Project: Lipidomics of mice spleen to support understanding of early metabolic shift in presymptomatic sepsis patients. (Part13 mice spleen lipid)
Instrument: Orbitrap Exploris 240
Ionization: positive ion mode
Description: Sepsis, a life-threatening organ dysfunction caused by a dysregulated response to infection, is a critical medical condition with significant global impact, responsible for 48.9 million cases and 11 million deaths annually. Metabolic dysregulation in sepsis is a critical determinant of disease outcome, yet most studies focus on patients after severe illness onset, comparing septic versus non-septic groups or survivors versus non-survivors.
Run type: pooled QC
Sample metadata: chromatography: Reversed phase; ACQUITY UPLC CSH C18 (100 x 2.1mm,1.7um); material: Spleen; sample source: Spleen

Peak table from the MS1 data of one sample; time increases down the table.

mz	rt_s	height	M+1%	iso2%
1335.392	852	4.1e6	-	-
1296.624	852	3.9e6	74	-
1321.379	852	3.6e6	-	-
1294.623	852	3.1e6	-	-
1279.342	852	3.1e6	-	-
323.847	852	2.0e6	-	-
323.597	852	1.9e6	-	-
324.097	852	1.9e6	-	-
429.089	852	1.9e6	-	-
324.346	852	1.7e6	-	-
323.585	852	1.7e6	-	-
1320.380	852	1.5e6	-	-
1366.445	852	1.5e6	-	-
1269.343	852	1.4e6	-	-
308.025	852	1.2e6	-	-
203.086	853	6.0e6	-	-
323.835	853	1.7e6	67	-
415.036	853	1.6e6	-	-
445.120	853	1.6e6	-	-
225.043	853	1.4e6	-	-
702.214	853	1.2e6	-	-
837.681	854	2.4e6	-	-
1356.319	854	3.3e6	134	-
1413.376	854	1.6e6	100	100
1205.372	854	1.1e6	109	-
1161.346	855	4.5e6	105	-
1283.365	855	3.7e6	-	-
1229.304	855	1.7e6	-	-
1192.257	855	1.2e6	-	-
1190.261	855	1.1e6	-	-
1000.293	855	1.1e6	-	-
1043.335	855	8.4e5	-	-
1449.379	855	7.2e5	-	-
635.501	856	5.1e6	45	-
1146.330	856	2.0e6	-	-
687.515	856	1.1e6	-	-
1392.187	856	9.0e5	-	-
983.260	856	6.2e5	-	-
647.459	856	2.1e6	53	-
1446.377	856	1.8e6	-	-
